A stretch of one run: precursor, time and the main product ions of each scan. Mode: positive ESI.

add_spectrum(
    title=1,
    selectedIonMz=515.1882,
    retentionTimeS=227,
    mzs=[84.0841, 116.0683, 140.0682, 144.1015, 181.0480, 206.1168, 267.1583, 291.1205, 365.1075, 453.1375, 513.1652, 513.2725, 515.1890],
    intensities=[4, 4, 4, 5, 11, 4, 6, 5, 5, 5, 6, 4, 100]
)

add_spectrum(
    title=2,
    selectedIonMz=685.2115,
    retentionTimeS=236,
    mzs=[175.0357, 181.0516, 343.1053, 365.0824, 685.2105],
    intensities=[8, 4, 4, 4, 100]
)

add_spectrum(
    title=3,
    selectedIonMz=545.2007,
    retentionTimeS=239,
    mzs=[123.0415, 137.0609, 140.0665, 163.0829, 167.0909, 181.0469, 225.0780, 267.1560, 333.0955, 387.1177, 411.1072, 487.1657, 545.2038],
    intensities=[32, 29, 32, 27, 29, 28, 38, 47, 46, 34, 25, 34, 100]
)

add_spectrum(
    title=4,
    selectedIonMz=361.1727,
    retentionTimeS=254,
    mzs=[136.0744, 137.0618, 148.0720, 167.0737, 183.1544, 204.0622, 206.0421, 285.1590, 300.2168, 329.1425, 361.1724],
    intensities=[4, 5, 11, 4, 4, 100, 5, 4, 3, 6, 95]
)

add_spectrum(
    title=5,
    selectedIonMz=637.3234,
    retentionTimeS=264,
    mzs=[329.1480, 343.1657, 344.1729, 345.1746, 346.1799, 468.2489, 469.2569, 470.2568, 512.2377, 513.2458, 637.3226],
    intensities=[5, 37, 100, 20, 3, 3, 22, 9, 14, 4, 33]
)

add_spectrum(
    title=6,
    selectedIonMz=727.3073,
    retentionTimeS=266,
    mzs=[151.0382, 168.1006, 180.1025, 293.1845, 303.0860, 304.0886],
    intensities=[14, 5, 5, 6, 100, 17]
)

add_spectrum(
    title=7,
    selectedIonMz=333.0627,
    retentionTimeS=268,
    mzs=[105.0690, 109.0631, 147.0769, 212.1043, 228.0971, 235.0951, 237.1060, 243.1082, 255.1277, 257.1275, 285.1251, 333.0646],
    intensities=[17, 18, 19, 25, 23, 17, 16, 22, 19, 34, 80, 100]
)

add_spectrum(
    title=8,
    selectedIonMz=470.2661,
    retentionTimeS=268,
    mzs=[110.0718, 126.0900, 140.0670, 156.0764, 166.0859, 180.1042, 209.1190, 285.1621, 344.1746, 345.1800, 346.1257, 346.1842, 347.1878, 467.2581, 468.3039, 470.2647],
    intensities=[15, 8, 6, 33, 19, 8, 3, 8, 6, 100, 6, 21, 4, 12, 22, 51]
)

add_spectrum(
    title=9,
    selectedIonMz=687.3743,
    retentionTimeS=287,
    mzs=[270.1163, 363.1722, 437.2092, 438.2097, 562.2914, 563.2928, 564.2965, 622.0284, 685.2802, 687.3763],
    intensities=[4, 3, 17, 6, 77, 30, 4, 3, 2, 100]
)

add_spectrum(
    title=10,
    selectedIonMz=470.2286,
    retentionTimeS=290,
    mzs=[139.0742, 141.0671, 147.1164, 156.0759, 180.1014, 317.1447, 345.1441, 346.1482, 467.2652, 468.2661],
    intensities=[3, 5, 3, 5, 8, 4, 100, 24, 10, 5]
)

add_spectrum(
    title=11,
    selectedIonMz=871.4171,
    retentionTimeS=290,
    mzs=[150.0918, 275.1757, 305.0695, 306.0727, 366.2168, 392.1972, 414.1440, 456.1558, 559.2885, 560.2961, 575.2911, 576.3030, 579.2379, 580.2357, 595.3491, 596.3513, 623.2526, 684.3766, 685.3804, 686.3884, 700.3715, 701.3759, 746.3223, 748.3388, 749.3420, 750.3408, 869.4034, 871.4171],
    intensities=[3, 5, 21, 3, 7, 2, 3, 2, 4, 2, 4, 2, 7, 2, 5, 4, 4, 32, 18, 5, 9, 5, 2, 35, 17, 6, 2, 100]
)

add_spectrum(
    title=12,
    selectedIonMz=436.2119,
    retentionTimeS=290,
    mzs=[83.0863, 108.0805, 126.0906, 150.0898, 151.0898, 168.1003, 180.1010, 225.1030, 241.1273, 267.1125, 268.1205, 269.1232, 275.1752, 279.0910, 297.0374, 305.0715, 306.0742, 344.1743, 345.1776, 357.1797, 366.2129, 373.6694, 374.1814, 392.1941, 433.2213, 433.2672, 434.2065, 434.2538],
    intensities=[27, 10, 100, 41, 10, 44, 8, 8, 8, 27, 13, 28, 10, 11, 18, 54, 9, 9, 16, 9, 14, 14, 11, 17, 17, 10, 17, 10]
)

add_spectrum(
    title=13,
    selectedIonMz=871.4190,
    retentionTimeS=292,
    mzs=[275.1740, 301.1556, 305.0731, 306.0702, 344.1740, 345.1778, 366.2189, 468.2502, 469.2528, 470.2557, 559.2848, 579.2369, 580.2396, 593.3338, 594.3395, 595.3448, 596.3477, 682.3625, 684.3796, 685.3752, 700.3732, 701.3742, 748.3399, 749.3400, 750.3365, 751.3489, 869.4011, 871.4157],
    intensities=[7, 4, 25, 5, 7, 4, 7, 43, 16, 4, 6, 9, 5, 63, 20, 14, 6, 4, 37, 20, 8, 4, 35, 19, 11, 5, 7, 100]
)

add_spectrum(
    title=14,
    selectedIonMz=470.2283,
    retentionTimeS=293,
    mzs=[93.0705, 157.0622, 162.0918, 166.0451, 180.1011, 181.0485, 187.1112, 199.1486, 273.1624, 281.1319, 285.1184, 287.1356, 317.1473, 327.1291, 335.2308, 345.1456, 346.1477, 347.1497, 355.1451, 467.2617, 468.2615],
    intensities=[4, 3, 4, 3, 6, 4, 3, 3, 3, 3, 3, 8, 5, 3, 3, 100, 34, 7, 4, 8, 9]
)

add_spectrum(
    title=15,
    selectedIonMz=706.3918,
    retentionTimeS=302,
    mzs=[126.0959, 158.9619, 180.1021, 275.1386, 275.1676, 289.1401, 290.1288, 328.2142, 370.2194, 372.2050, 383.1599, 384.1665, 414.2133, 416.2333, 457.2658, 465.2690, 508.2486, 520.2844, 521.2836, 538.3021, 581.3080, 591.3486, 644.0101, 645.0213, 663.3947, 688.3828, 703.2979, 706.3922],
    intensities=[2, 3, 8, 3, 3, 6, 4, 3, 6, 7, 13, 4, 17, 3, 3, 4, 7, 3, 3, 4, 8, 3, 15, 3, 3, 3, 2, 100]
)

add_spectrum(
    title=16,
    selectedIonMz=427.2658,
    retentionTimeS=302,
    mzs=[112.0767, 121.1014, 135.0809, 136.0739, 180.1024, 201.1632, 208.1359, 261.1132, 343.1704, 414.3337, 424.2833, 425.2559, 427.2675],
    intensities=[3, 2, 3, 4, 3, 3, 2, 2, 3, 2, 4, 6, 100]
)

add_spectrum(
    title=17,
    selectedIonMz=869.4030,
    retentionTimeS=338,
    mzs=[303.1718, 431.1869, 432.2080, 541.3260, 557.2814, 572.2733, 589.2606, 590.2680, 682.3546, 744.3223, 745.3273, 869.4014],
    intensities=[5, 5, 6, 5, 10, 5, 9, 7, 6, 26, 18, 100]
)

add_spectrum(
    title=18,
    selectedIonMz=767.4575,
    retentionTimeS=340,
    mzs=[290.1714, 301.1554, 303.1708, 304.1732, 305.1767, 322.2039, 332.1861, 333.1888, 350.1970, 351.2010, 457.2708, 458.2699, 475.2780, 476.2858, 562.3246, 578.3657, 604.3339, 622.3495, 623.3508, 624.3649, 747.4351, 749.4623, 750.4414, 765.4393],
    intensities=[3, 4, 100, 18, 6, 3, 78, 19, 51, 9, 17, 5, 27, 11, 4, 5, 4, 17, 8, 6, 3, 4, 4, 5]
)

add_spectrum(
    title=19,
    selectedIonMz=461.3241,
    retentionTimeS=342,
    mzs=[91.0554, 119.0842, 121.0302, 149.0941, 158.0971, 171.1163, 173.0948, 183.1153, 261.0887, 429.2578, 461.3254],
    intensities=[5, 6, 5, 5, 5, 7, 7, 7, 6, 5, 100]
)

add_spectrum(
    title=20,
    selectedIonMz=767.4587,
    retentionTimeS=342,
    mzs=[303.1692, 304.1730, 322.2010, 332.1853, 333.1878, 350.1967, 351.2007, 442.1773, 457.2670, 458.2746, 475.2773, 476.2856, 477.2822, 484.1873, 502.1929, 562.3264, 578.3579, 604.3371, 605.3439, 609.2693, 622.3477, 623.3530, 624.3686, 627.2803, 628.2938, 747.4347, 749.4565, 765.4460],
    intensities=[90, 23, 3, 100, 24, 47, 8, 6, 18, 8, 14, 7, 4, 4, 4, 6, 5, 8, 5, 4, 27, 12, 4, 27, 5, 4, 9, 5]
)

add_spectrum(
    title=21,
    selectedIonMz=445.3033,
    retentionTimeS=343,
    mzs=[95.0847, 105.0331, 107.0859, 119.0867, 121.1050, 133.1001, 139.1115, 142.9383, 147.1152, 149.0221, 150.0805, 159.1186, 168.1008, 171.1212, 185.1218, 199.1506, 203.1285, 227.1317, 239.1833, 245.1410, 251.1786, 365.2878, 383.2882, 411.2939, 429.2993, 430.3062, 445.3040],
    intensities=[8, 5, 9, 5, 6, 5, 8, 6, 7, 5, 4, 8, 5, 5, 8, 5, 10, 4, 4, 8, 7, 7, 4, 5, 10, 4, 100]
)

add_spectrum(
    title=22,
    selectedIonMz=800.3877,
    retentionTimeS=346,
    mzs=[168.1013, 275.1755, 293.1947, 339.1353, 343.1659, 344.1725, 347.1073, 365.1148, 366.1219, 472.1897, 490.1983, 508.2051, 532.2155, 571.2846, 597.2590, 615.2854, 639.2832, 657.2874, 658.2891, 661.2901, 675.2968, 676.3002, 740.3616, 764.3586, 782.3748, 783.3728, 798.3898, 800.3893],
    intensities=[13, 16, 8, 29, 8, 12, 8, 43, 9, 8, 10, 11, 9, 9, 8, 29, 9, 27, 12, 8, 20, 8, 17, 16, 23, 16, 9, 100]
)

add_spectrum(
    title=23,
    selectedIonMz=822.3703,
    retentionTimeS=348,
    mzs=[303.1719, 361.1183, 362.1232, 486.2001, 487.2053, 488.2097, 530.1836, 819.4442, 822.3698],
    intensities=[5, 34, 6, 100, 28, 7, 6, 9, 86]
)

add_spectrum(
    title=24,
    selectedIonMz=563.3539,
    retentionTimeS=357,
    mzs=[189.1046, 291.1707, 295.1576, 447.2716, 505.3168, 546.3470, 560.2858, 560.3334, 561.3400, 563.3549],
    intensities=[5, 7, 4, 6, 7, 5, 7, 6, 62, 100]
)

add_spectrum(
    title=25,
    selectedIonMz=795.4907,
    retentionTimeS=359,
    mzs=[303.1700, 304.1719, 360.2169, 361.2180, 362.2214, 378.2264, 379.2325, 484.2912, 485.2996, 503.3102, 504.3104, 634.3623, 650.3859, 651.3804, 777.4711, 778.4753, 793.4323, 793.4901],
    intensities=[100, 18, 92, 16, 10, 47, 16, 3, 14, 31, 15, 4, 5, 7, 3, 5, 3, 4]
)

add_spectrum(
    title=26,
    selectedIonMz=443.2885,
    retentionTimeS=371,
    mzs=[143.0866, 153.0988, 235.1050, 425.2758, 426.2889, 443.2879],
    intensities=[3, 6, 9, 4, 3, 100]
)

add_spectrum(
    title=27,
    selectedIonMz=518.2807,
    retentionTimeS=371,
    mzs=[171.1134, 250.2535, 251.2551, 262.2540, 263.2557, 361.2020, 363.2166, 395.2242, 413.2371, 414.2320, 429.2300, 431.2000, 431.2463, 432.2564, 433.2528, 447.2411, 448.2444, 449.2589, 450.2570, 465.2541, 466.2542, 467.2686, 468.2736, 477.2587, 485.2842, 495.2610, 515.2988, 516.3004],
    intensities=[7, 13, 6, 43, 17, 6, 7, 15, 81, 16, 13, 6, 100, 31, 7, 32, 12, 81, 17, 33, 15, 55, 16, 9, 6, 23, 18, 7]
)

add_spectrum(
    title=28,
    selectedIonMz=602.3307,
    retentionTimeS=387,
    mzs=[122.0560, 140.0685, 152.0691, 170.0779, 188.0914, 189.0948, 206.1010, 220.0375, 228.1312, 294.0762, 299.2585, 300.2613, 419.2428, 500.2787, 518.2894, 519.2996, 548.2930, 566.3052, 567.3147, 584.3203, 599.2900, 599.3686, 600.3505],
    intensities=[5, 5, 13, 9, 54, 7, 19, 7, 5, 6, 100, 18, 6, 13, 34, 7, 5, 8, 7, 6, 7, 7, 5]
)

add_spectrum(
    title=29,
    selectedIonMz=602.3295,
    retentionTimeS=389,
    mzs=[121.1044, 122.0606, 134.0624, 152.0678, 170.0807, 188.0909, 189.0933, 206.1045, 220.0363, 294.0756, 299.2587, 300.2611, 301.2650, 500.2785, 506.2859, 518.2866, 519.2885, 548.2773, 566.3146, 599.3259, 599.3552],
    intensities=[5, 10, 4, 9, 9, 32, 7, 11, 8, 7, 100, 21, 7, 8, 5, 29, 7, 5, 8, 5, 6]
)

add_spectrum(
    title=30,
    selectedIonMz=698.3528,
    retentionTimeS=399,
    mzs=[136.9214, 154.9326, 164.9196, 172.9432, 177.9480, 190.9517, 195.9581, 203.1806, 213.9689, 222.8775, 345.1047, 359.1171, 403.1093, 477.3062, 478.3089, 495.3153, 531.2842, 532.2806, 533.2853, 549.2939, 550.2936, 575.2719, 576.2737, 577.2698, 593.2807, 594.2869, 595.2805, 652.3175],
    intensities=[37, 37, 11, 30, 36, 13, 53, 9, 51, 11, 15, 9, 9, 13, 7, 9, 42, 16, 7, 20, 6, 100, 37, 16, 49, 18, 7, 6]
)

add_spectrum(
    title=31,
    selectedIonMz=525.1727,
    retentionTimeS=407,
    mzs=[97.0632, 181.1249, 223.1409, 233.1445, 263.1626, 265.2031, 301.0917, 333.0958, 373.2302, 439.1735, 505.2915, 522.3464, 523.2966, 523.3289, 525.1730],
    intensities=[5, 6, 4, 4, 4, 4, 4, 4, 4, 6, 4, 7, 5, 7, 100]
)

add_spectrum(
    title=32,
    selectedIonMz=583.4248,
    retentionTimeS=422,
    mzs=[162.0547, 163.0572, 190.0509, 208.0605, 209.0603, 215.1820, 293.1791, 294.1778, 311.1894, 312.1935, 313.1933, 315.1896, 317.2065, 327.1924, 329.2003, 330.2023, 331.2026, 347.2094, 348.2149, 357.2793, 558.0151, 581.2883, 581.3574, 583.4215],
    intensities=[38, 5, 15, 29, 6, 3, 17, 4, 90, 19, 4, 4, 4, 3, 100, 17, 4, 61, 17, 7, 3, 3, 4, 27]
)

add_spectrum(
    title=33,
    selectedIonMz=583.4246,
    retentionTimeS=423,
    mzs=[104.1071, 162.0546, 190.0492, 208.0597, 215.1809, 293.1761, 311.1512, 311.1906, 312.1922, 317.2053, 329.1986, 330.2032, 345.1949, 347.2115, 348.2148, 357.2813, 580.3535, 581.2858, 581.3649, 583.4266],
    intensities=[5, 100, 64, 71, 7, 28, 6, 95, 18, 8, 84, 36, 10, 55, 7, 30, 10, 8, 9, 30]
)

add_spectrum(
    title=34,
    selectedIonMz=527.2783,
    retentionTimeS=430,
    mzs=[119.0838, 142.9388, 161.1340, 198.9729, 437.2040, 438.2027, 449.9826, 507.3035, 513.2966, 525.2827, 525.3191, 527.2794],
    intensities=[4, 100, 5, 11, 12, 4, 3, 4, 4, 4, 6, 4]
)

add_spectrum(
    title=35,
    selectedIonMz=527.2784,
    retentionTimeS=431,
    mzs=[142.9384, 143.9356, 144.9335, 160.1203, 160.9504, 198.9725, 313.2732, 437.2013, 438.2007, 525.3063, 527.2811],
    intensities=[100, 3, 4, 4, 4, 20, 5, 20, 4, 11, 9]
)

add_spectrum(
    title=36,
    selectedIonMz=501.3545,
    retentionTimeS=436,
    mzs=[109.1011, 203.1762, 499.2993, 499.3765, 501.3548],
    intensities=[2, 3, 5, 11, 100]
)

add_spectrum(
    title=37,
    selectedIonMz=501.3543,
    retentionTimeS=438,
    mzs=[80.9475, 125.0987, 135.0822, 137.0972, 171.1096, 227.1263, 499.3781, 501.3553],
    intensities=[3, 4, 3, 3, 4, 6, 14, 100]
)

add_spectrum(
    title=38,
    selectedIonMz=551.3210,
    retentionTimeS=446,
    mzs=[112.0508, 136.9344, 149.1018, 154.9442, 198.9715, 201.1274, 263.1647, 327.2195, 457.1938, 463.2254, 475.2097, 476.2235, 532.3733, 548.3242, 548.3785, 549.3269, 549.3733, 549.6451, 551.3192],
    intensities=[5, 6, 6, 7, 8, 6, 6, 6, 5, 8, 24, 8, 6, 6, 9, 23, 26, 5, 100]
)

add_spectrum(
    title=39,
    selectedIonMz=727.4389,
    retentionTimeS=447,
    mzs=[64.9759, 73.0291, 89.0601, 121.0651, 133.0847, 177.1109, 227.1203, 228.1374, 291.2310, 343.2144, 370.2069, 433.2324, 724.4224, 724.4954, 725.3893, 727.4342],
    intensities=[1, 1, 3, 2, 1, 3, 1, 1, 2, 1, 1, 1, 1, 1, 1, 100]
)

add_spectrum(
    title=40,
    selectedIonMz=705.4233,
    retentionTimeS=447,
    mzs=[102.0693, 121.0641, 166.0879, 177.1119, 195.0026, 221.1369, 247.2037, 644.0082, 702.4355, 702.9128, 703.4124, 703.4660, 705.4221],
    intensities=[1, 2, 1, 2, 1, 2, 2, 2, 1, 2, 3, 1, 100]
)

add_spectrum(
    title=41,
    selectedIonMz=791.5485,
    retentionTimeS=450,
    mzs=[359.2964, 397.2411, 398.2401, 415.2524, 416.2540, 433.2629, 434.2649, 451.2737, 452.2777, 453.2780, 755.5265, 791.5480],
    intensities=[7, 7, 4, 48, 11, 71, 15, 100, 28, 6, 4, 57]
)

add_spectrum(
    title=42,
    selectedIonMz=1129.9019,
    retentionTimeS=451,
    mzs=[149.1326, 323.2723, 341.2829, 342.2883, 359.2941, 360.2979, 361.3009],
    intensities=[3, 5, 14, 4, 100, 27, 3]
)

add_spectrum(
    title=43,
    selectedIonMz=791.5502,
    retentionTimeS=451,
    mzs=[359.2942, 397.2419, 415.2527, 416.2591, 417.2554, 433.2639, 434.2656, 435.2701, 451.2724, 452.2762, 453.2775, 469.2826, 791.5518],
    intensities=[6, 6, 49, 12, 6, 61, 19, 4, 100, 28, 4, 4, 56]
)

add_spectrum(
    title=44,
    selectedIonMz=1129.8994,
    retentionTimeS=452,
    mzs=[149.1319, 169.1201, 177.1649, 195.1398, 209.1535, 245.2271, 249.1869, 323.2732, 341.2827, 342.2891, 359.2940, 360.2972, 361.2987],
    intensities=[3, 3, 5, 3, 3, 3, 4, 3, 15, 5, 100, 29, 3]
)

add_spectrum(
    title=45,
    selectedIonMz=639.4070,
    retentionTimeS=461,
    mzs=[321.2103, 339.2206, 340.2247, 341.2099, 353.2022, 357.2316, 358.2351, 375.2421, 376.2445, 637.4042, 639.4066],
    intensities=[19, 70, 14, 5, 4, 100, 25, 49, 9, 5, 36]
)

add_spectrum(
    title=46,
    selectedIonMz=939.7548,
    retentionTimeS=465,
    mzs=[339.2209, 340.2238, 345.2375, 357.2315, 358.2353, 375.2417, 639.4874, 640.4908, 641.4933],
    intensities=[17, 3, 21, 32, 6, 15, 100, 41, 9]
)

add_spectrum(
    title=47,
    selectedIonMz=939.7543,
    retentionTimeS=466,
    mzs=[339.2210, 340.2240, 345.2376, 357.2314, 358.2350, 375.2422, 639.4872, 640.4905, 641.4932],
    intensities=[17, 3, 34, 33, 7, 16, 100, 42, 9]
)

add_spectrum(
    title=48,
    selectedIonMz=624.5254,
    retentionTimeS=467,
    mzs=[323.2553, 324.2586, 540.0054, 622.0286],
    intensities=[100, 19, 3, 26]
)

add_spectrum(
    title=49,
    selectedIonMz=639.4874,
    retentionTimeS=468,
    mzs=[321.2106, 322.2150, 339.2208, 340.2250, 345.2371, 357.2308, 358.2347, 359.2354, 375.2420, 376.2448, 639.4858],
    intensities=[19, 4, 88, 19, 4, 100, 22, 3, 38, 8, 24]
)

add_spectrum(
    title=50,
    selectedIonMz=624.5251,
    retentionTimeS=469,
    mzs=[323.2551, 393.9706, 477.9894, 540.0053, 558.0170, 622.0283],
    intensities=[11, 3, 5, 13, 4, 100]
)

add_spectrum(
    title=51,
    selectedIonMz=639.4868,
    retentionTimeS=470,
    mzs=[315.1854, 321.2089, 339.2199, 340.2239, 341.2147, 343.2209, 345.2376, 355.2169, 356.2287, 357.2296, 358.2354, 373.2265, 375.2414, 376.2448, 622.1481, 637.3740, 637.4468, 639.4878],
    intensities=[5, 24, 72, 10, 5, 6, 7, 5, 5, 100, 20, 8, 37, 13, 5, 4, 4, 30]
)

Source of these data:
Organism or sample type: Homo sapiens
MS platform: maXis
Study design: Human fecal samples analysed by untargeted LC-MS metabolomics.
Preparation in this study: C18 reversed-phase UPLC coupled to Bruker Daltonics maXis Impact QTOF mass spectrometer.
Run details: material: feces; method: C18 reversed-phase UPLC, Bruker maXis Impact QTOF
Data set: ONR - Human- QTOF
